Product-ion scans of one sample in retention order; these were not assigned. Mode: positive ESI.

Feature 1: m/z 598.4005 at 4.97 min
471.238 <1>
598.401 <100>

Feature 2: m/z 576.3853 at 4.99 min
536.026 <1>
576.387 <100>

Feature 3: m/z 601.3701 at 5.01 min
471.252 <3>
598.400 <100>
598.900 <94>
599.401 <41>

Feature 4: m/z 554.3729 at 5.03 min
551.325 <1>
554.374 <100>

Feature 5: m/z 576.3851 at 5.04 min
481.282 <2>
534.034 <2>
536.031 <2>
576.385 <100>

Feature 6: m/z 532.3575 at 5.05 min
291.115 <1>
347.179 <1>
529.388 <1>
532.359 <100>

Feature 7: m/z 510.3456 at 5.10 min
445.322 <2>
510.345 <100>

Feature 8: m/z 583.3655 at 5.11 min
311.296 <13>
347.175 <11>
368.353 <62>
369.352 <11>
401.199 <77>
402.196 <13>
445.330 <14>
481.286 <28>
482.284 <18>
583.369 <100>

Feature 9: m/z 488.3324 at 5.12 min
377.190 <10>
488.333 <100>

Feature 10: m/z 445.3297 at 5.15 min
445.329 <100>

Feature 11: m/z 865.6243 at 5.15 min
865.624 <100>

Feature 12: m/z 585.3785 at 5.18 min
368.352 <10>
369.366 <3>
401.191 <7>
582.466 <3>
583.364 <100>

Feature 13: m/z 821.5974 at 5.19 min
319.148 <2>
375.209 <3>
431.273 <3>
481.283 <9>
482.291 <3>
487.334 <5>
821.598 <100>

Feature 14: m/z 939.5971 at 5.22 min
301.175 <1>
639.420 <1>
661.402 <2>
662.409 <1>
937.574 <11>
939.595 <100>

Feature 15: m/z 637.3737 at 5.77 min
182.149 <3>
569.384 <100>
570.386 <37>
571.386 <12>
572.386 <3>

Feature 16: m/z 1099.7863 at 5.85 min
313.182 <27>
314.183 <6>
553.391 <100>
554.392 <28>
555.389 <8>
569.369 <15>
570.373 <5>

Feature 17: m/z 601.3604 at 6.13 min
601.357 <100>

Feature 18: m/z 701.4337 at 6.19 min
226.953 <2>
701.431 <100>

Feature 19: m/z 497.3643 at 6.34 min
329.173 <5>
497.361 <100>

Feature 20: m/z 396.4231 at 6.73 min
284.295 <4>
340.363 <12>
396.419 <100>

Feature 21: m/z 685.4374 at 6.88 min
685.438 <100>

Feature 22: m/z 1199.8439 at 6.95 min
537.396 <100>
538.399 <28>
539.397 <9>
540.394 <2>
685.437 <29>
686.440 <14>
687.445 <2>

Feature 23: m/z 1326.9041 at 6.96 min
495.265 <19>
496.269 <5>
551.330 <34>
552.333 <12>
553.335 <3>
607.393 <39>
608.395 <15>
609.401 <3>
663.458 <100>
664.459 <39>
665.461 <8>

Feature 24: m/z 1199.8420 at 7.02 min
537.394 <100>
538.397 <30>
539.397 <7>
540.388 <2>
685.434 <27>
686.438 <14>
687.442 <4>

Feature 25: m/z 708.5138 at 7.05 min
383.143 <10>
439.201 <46>
440.207 <15>
495.264 <94>
496.269 <41>
497.272 <5>
551.325 <95>
552.331 <22>
553.340 <5>
607.394 <100>
608.392 <37>
609.399 <5>
663.455 <84>
664.456 <42>
665.449 <10>

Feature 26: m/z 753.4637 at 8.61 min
585.280 <5>
753.464 <100>

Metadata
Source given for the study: Marine Actinomycetes
Mass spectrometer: micrOTOF-Q II
Preparation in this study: Small-scale cultures in ISP2 medium extracted with butanol; analysed by LC-MS on a micrOTOF-Q II.
Run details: strain: CNB451; extract: butanol; material: culture extract; medium: ISP2
Study: 1000Actinomycetes-Butanol
Accession: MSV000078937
